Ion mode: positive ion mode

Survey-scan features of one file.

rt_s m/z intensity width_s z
654 130.968 2.6e1 8 -
655 333.136 2.2e1 6 -
655 115.962 1.8e1 4 -
657 331.133 2.6e1 8 -
658 1016.529 5.8e1 9 -
658 351.147 3.0e1 9 -
659 577.268 4.3e1 12 -
661 1016.541 4.7e1 4 -
662 139.987 3.5e1 20 -
662 154.990 1.9e1 4 -
662 1017.526 2.2e1 7 -
663 333.132 2.1e1 3 -
664 696.406 2.0e1 5 -
664 317.203 2.0e1 4 -
664 259.204 2.2e1 5 -
665 701.374 4.3e1 13 1
665 130.967 2.2e1 6 -
665 561.176 4.6e1 12 -
666 1009.509 3.7e1 4 1
666 469.233 6.0e1 3 1
666 467.121 1.9e1 4 -
667 506.258 5.4e1 9 -
667 558.161 4.8e1 6 -
667 1009.495 3.7e1 10 1
667 461.192 2.0e1 6 -
668 113.966 3.8e1 4 -
668 561.167 3.3e1 6 -
668 480.294 5.2e1 13 -
668 488.241 3.6e1 12 -
668 983.546 3.2e1 9 -
669 291.195 2.2e1 3 -
670 982.532 5.8e1 7 -
670 141.965 3.0e1 3 -
670 469.125 2.5e1 8 -
670 467.114 2.2e1 4 -
671 500.278 4.7e1 6 -
671 559.169 3.9e1 10 -
671 494.320 2.0e1 7 -
671 471.146 2.0e1 6 -
671 338.278 2.7e1 7 -
671 335.156 1.9e1 3 -
672 469.230 5.3e1 5 -
673 452.241 5.5e1 6 -
673 1010.512 2.0e1 4 -
674 601.263 7.2e1 12 1
674 469.237 4.9e1 3 -
674 543.327 4.0e1 5 -
675 633.197 6.6e1 9 1
675 186.956 2.2e1 3 -
675 113.963 3.4e1 7 -
676 1057.605 2.1e1 3 -
676 291.199 2.0e1 5 -
676 636.207 3.8e1 10 -
677 354.269 8.4e1 6 -
677 568.223 3.7e1 6 -
677 560.379 6.0e1 15 1
677 637.197 4.6e1 9 -
677 569.237 3.4e1 7 -
677 1053.617 2.2e1 4 -
678 539.301 3.8e1 6 -
678 596.303 3.4e1 15 -
678 498.307 4.1e1 7 -
678 431.187 1.9e1 4 -
679 632.193 5.5e1 8 -
679 539.311 4.1e1 5 -
679 1052.616 3.9e1 4 -
679 115.965 2.1e1 25 -
679 263.236 1.9e1 4 -
679 546.359 4.9e1 11 -
679 701.365 4.8e1 11 -
679 568.234 3.2e1 4 -
679 355.283 2.9e1 5 -
680 452.243 4.9e1 5 1
680 533.351 2.4e1 6 -
680 141.959 3.7e1 15 -
681 571.236 2.5e1 7 -
681 482.317 4.6e1 14 -
682 515.310 1.8e1 5 -
682 562.261 3.1e1 4 -
683 1056.608 3.8e1 3 -
683 293.216 2.6e1 3 -
684 561.263 7.1e1 6 -
684 702.376 2.1e1 5 -
684 632.183 3.1e1 5 -
685 488.244 7.2e1 13 -
685 489.249 4.8e1 4 -
685 500.271 4.3e1 15 -
685 473.155 2.2e1 3 -
685 982.542 6.0e1 10 -
686 511.254 4.2e1 7 -
686 498.308 3.1e1 4 -
686 1051.614 7.3e1 14 1
686 997.612 1.9e1 5 -
686 128.950 1.9e1 5 -
687 505.250 5.8e1 6 -
687 558.174 3.0e1 7 -
687 560.185 2.0e1 5 -
688 984.548 5.0e1 10 1
688 412.212 4.3e1 4 -
688 539.302 4.0e1 5 -
688 1009.496 1.9e1 7 -
688 336.263 8.1e1 7 -
688 452.238 6.5e1 13 -
688 186.959 2.4e1 9 -
688 288.629 2.3e1 5 -
689 334.242 3.6e1 16 -
689 259.203 3.5e1 11 -
689 1024.581 2.4e1 3 -
689 287.625 2.4e1 15 2
689 130.967 2.1e1 9 -
689 293.213 2.0e1 6 -
689 470.237 4.8e1 9 -
689 229.042 2.3e1 10 -
690 529.252 8.0e1 15 -
690 507.264 7.8e1 7 1
690 1026.584 2.5e1 3 -
690 1058.610 1.9e1 4 -
690 619.262 1.8e1 4 -
691 507.270 8.0e1 8 1
691 1056.625 6.2e1 10 -
691 471.234 5.8e1 4 -
691 423.274 3.6e1 5 -
691 431.192 2.5e1 5 -
691 453.244 1.8e1 6 -
691 489.248 5.3e1 3 -
691 635.191 3.2e1 5 -
691 1077.493 2.7e1 6 -
691 472.222 2.0e1 4 -
692 545.265 3.1e1 6 -
692 1024.551 3.0e1 4 -
692 559.171 2.5e1 6 -
692 243.211 3.7e1 11 -
692 544.283 3.4e1 4 -
692 229.141 2.0e1 6 -
692 1058.627 1.9e1 5 -
692 1073.487 1.9e1 6 1
693 992.600 5.8e1 10 1
693 543.280 5.5e1 9 -
693 558.163 2.4e1 5 -
693 563.184 2.4e1 8 -
693 406.174 2.1e1 7 -
693 553.266 3.4e1 6 -
693 355.272 2.5e1 12 -
693 1054.634 1.9e1 5 -
694 511.247 5.9e1 7 -
694 498.316 2.7e1 8 -
694 538.753 2.1e1 6 -
694 530.248 2.0e1 5 -
694 515.314 3.8e1 5 -
694 571.230 3.6e1 8 -
694 460.283 3.6e1 6 -
694 498.308 2.7e1 8 -
694 984.536 2.5e1 5 -
695 568.225 5.4e1 14 -
695 982.521 2.8e1 2 -
695 279.226 2.1e1 5 -
695 569.230 5.5e1 3 -
695 553.276 2.8e1 9 -
696 497.308 7.1e1 11 -
696 544.772 2.6e1 7 -
696 309.208 2.4e1 11 -
698 569.239 3.7e1 9 -
698 269.174 2.0e1 9 -
698 338.278 4.1e1 12 -
698 431.195 2.7e1 5 -
699 619.279 5.7e1 10 -
699 113.964 3.3e1 29 -
699 633.181 2.9e1 6 -
700 601.261 2.7e1 10 -
700 143.959 2.2e1 22 -
700 637.197 2.1e1 10 -
701 597.299 8.1e1 15 -
701 539.306 4.7e1 4 -
701 546.357 4.2e1 4 -
702 243.212 2.7e1 4 -
702 515.320 2.7e1 8 -
702 677.365 2.4e1 9 -
702 141.959 3.9e1 20 -
702 115.966 2.0e1 14 -
703 620.282 2.2e1 3 -
703 186.958 2.1e1 6 -
703 598.310 2.3e1 12 -
703 1103.797 1.8e1 7 -
704 1103.552 2.2e1 11 1
704 545.383 2.7e1 4 -
704 140.996 2.0e1 6 -
705 128.951 2.8e1 16 -
706 545.374 2.2e1 4 -
706 579.294 5.1e1 5 -
707 454.287 3.6e1 7 -
708 1103.820 1.8e1 4 -
709 158.962 5.7e1 19 -
710 523.278 4.9e1 6 -
710 454.293 3.8e1 5 -
710 115.967 2.3e1 5 -
710 280.236 2.2e1 5 -
711 184.986 2.7e1 9 -
711 520.344 1.9e1 4 -
711 110.019 2.1e1 5 -
712 489.148 2.4e1 6 -
712 139.988 4.1e1 42 -
712 507.274 3.5e1 6 -
713 455.213 6.6e1 13 -
713 143.961 3.0e1 6 -
713 487.146 2.1e1 7 -
713 472.218 1.9e1 4 -
713 489.255 7.5e1 10 -
713 434.235 2.8e1 4 -
714 261.221 5.1e1 16 -
714 545.375 3.6e1 6 1
714 434.240 3.6e1 10 -
715 115.963 2.6e1 17 -
715 471.243 5.3e1 11 -
715 529.249 3.9e1 13 -
716 456.228 2.0e1 8 -
717 415.221 5.0e1 11 -
717 336.260 8.0e1 11 -
718 677.361 3.4e1 9 -
718 679.421 2.3e1 4 -
719 487.153 1.8e1 4 -
719 140.994 2.0e1 4 -
720 357.263 4.7e1 9 -
720 401.284 4.1e1 10 -
720 337.268 2.1e1 3 -
720 331.286 2.0e1 4 -
720 128.953 2.0e1 9 -
722 445.304 2.9e1 4 -
723 113.964 3.1e1 33 -
724 186.965 2.5e1 3 -
724 476.276 2.1e1 9 -
724 445.313 2.2e1 8 -
724 545.375 2.1e1 3 -
725 679.410 2.6e1 11 1
725 158.964 3.8e1 4 -
727 401.279 3.3e1 5 -
727 519.319 2.1e1 13 -
727 498.348 8.2e1 8 -
727 518.323 5.3e1 6 -
727 184.985 3.0e1 11 -
728 597.302 2.4e1 4 -
728 480.307 4.5e1 4 -
728 141.960 3.6e1 6 -
729 518.316 5.1e1 6 -
729 579.291 6.5e1 15 1
730 158.962 4.9e1 26 -
730 357.268 3.3e1 3 -
730 598.280 2.5e1 6 -
730 261.225 2.4e1 4 -
730 480.298 3.6e1 4 -
730 278.189 1.9e1 5 -
731 111.518 3.4e1 34 -
731 337.270 2.4e1 8 -
731 544.337 2.4e1 4 -
732 277.189 6.7e1 6 -
732 112.516 2.2e1 23 -
732 128.949 1.9e1 8 -
732 499.345 2.2e1 4 -
733 436.282 2.6e1 6 -
733 261.219 2.3e1 4 -
733 186.969 3.5e1 8 -
734 498.342 7.0e1 6 -
734 415.224 4.8e1 11 1
734 141.955 2.4e1 6 -
734 679.412 2.7e1 7 -
734 597.293 2.3e1 5 -
735 518.321 4.2e1 4 -
735 140.995 2.5e1 5 -
736 115.964 2.6e1 16 -
736 143.960 2.8e1 18 -
737 141.981 2.7e1 6 -
737 182.971 2.3e1 4 -
737 597.300 2.2e1 3 -
737 415.217 4.1e1 4 1
737 186.976 2.3e1 5 -
739 335.257 6.4e1 14 -
741 111.520 2.8e1 9 -
741 336.266 2.6e1 4 -
743 113.014 2.5e1 42 -
746 143.958 3.7e1 4 -
746 480.309 6.4e1 5 1
746 110.017 2.9e1 35 -
749 481.301 2.1e1 5 -
749 539.318 2.0e1 4 -
751 340.355 2.4e1 5 -
751 243.887 1.8e1 8 -
751 149.023 3.3e1 12 -
752 113.964 3.3e1 32 -
753 143.961 3.3e1 9 -
753 301.140 2.9e1 13 -
754 337.272 1.9e1 5 -
755 101.071 1.8e1 17 -
756 524.345 3.3e1 4 -
757 158.959 3.0e1 6 -
757 115.964 3.1e1 59 -
758 340.358 2.4e1 3 -
759 141.957 3.2e1 8 -
759 139.988 5.7e1 47 -
760 158.963 3.9e1 12 -
760 140.998 2.6e1 5 -
760 112.519 2.3e1 7 -
760 141.988 2.1e1 4 -
761 622.366 3.1e1 9 1
762 546.319 3.9e1 10 -
762 143.960 4.3e1 28 -
762 588.355 3.1e1 7 -
762 580.323 1.9e1 3 -
769 158.962 3.0e1 12 1
769 141.959 2.9e1 8 -
770 812.451 3.2e1 6 1
771 100.012 1.9e1 10 -
771 117.960 1.8e1 13 -
772 812.459 3.8e1 5 -
772 565.203 2.7e1 5 -
773 340.356 4.2e1 9 -
774 111.519 4.7e1 28 -
774 491.270 4.1e1 6 -
774 839.491 2.0e1 7 -
775 531.266 8.4e1 15 1
775 491.276 4.2e1 16 -
775 182.963 2.0e1 3 -
775 509.284 7.8e1 17 -
776 338.276 6.5e1 9 -
776 112.516 2.6e1 31 -
777 335.254 4.8e1 8 -
777 550.423 3.7e1 8 -
777 565.206 2.5e1 3 -
777 336.259 2.3e1 2 -
778 580.327 2.1e1 5 -
778 165.988 1.9e1 7 -
779 896.495 8.4e1 5 -
779 890.544 5.6e1 4 -
779 465.719 3.6e1 5 -
779 875.528 2.4e1 3 -
779 659.363 6.3e1 12 -
780 712.471 4.7e1 4 -
780 565.197 2.7e1 8 -
780 588.364 2.6e1 5 -
780 473.148 1.8e1 3 -
781 139.988 6.1e1 22 -
781 335.259 5.2e1 14 -
781 186.973 2.8e1 10 -
781 742.463 2.7e1 3 -
781 532.258 1.9e1 4 -
782 465.713 4.9e1 6 -
782 141.958 2.5e1 5 -
782 660.363 3.2e1 7 -
783 466.213 6.4e1 7 2
783 891.550 4.6e1 16 -
783 748.431 3.8e1 7 -
783 497.309 2.7e1 9 1
783 901.959 1.9e1 5 -
783 100.010 1.9e1 3 -
783 338.280 6.3e1 4 -
783 749.405 2.9e1 5 -
783 271.083 2.7e1 6 -
784 812.454 5.7e1 12 1
784 693.455 4.9e1 10 1
784 464.213 2.6e1 6 -
784 829.433 2.1e1 3 -
784 892.569 2.0e1 4 -
784 929.438 1.9e1 7 -
784 926.430 2.9e1 5 -
784 141.981 2.2e1 4 -
785 335.254 5.0e1 6 -
785 812.462 4.5e1 5 -
785 742.473 2.7e1 8 -
785 546.385 4.4e1 5 -
785 902.487 2.4e1 7 -
785 335.153 2.1e1 11 -
786 279.194 3.1e1 9 -
786 113.013 2.6e1 26 -
786 271.191 2.1e1 11 -
787 549.407 7.4e1 2 -
787 243.886 1.8e1 6 -
787 353.268 7.1e1 10 -
788 158.962 2.9e1 9 -
788 143.962 3.9e1 8 -
788 466.713 2.3e1 5 -
789 492.171 1.9e1 4 -
789 155.009 2.2e1 5 -
790 110.017 2.3e1 5 -
790 269.173 2.1e1 9 -
791 489.158 2.4e1 5 -
792 869.485 4.3e1 5 1
792 463.291 2.1e1 4 -
792 419.270 2.2e1 3 -
793 263.235 5.9e1 19 -
793 140.995 2.9e1 11 -
794 184.986 4.9e1 43 -
794 869.500 3.4e1 7 1
794 141.957 2.2e1 11 -
794 591.091 2.0e1 6 -
795 241.887 2.1e1 7 -
796 141.981 4.0e1 5 -
796 493.166 3.3e1 11 -
796 436.248 2.9e1 9 -
796 491.167 7.3e1 15 -
796 869.488 4.3e1 4 -
797 339.284 2.0e1 11 -
797 245.228 1.9e1 8 -
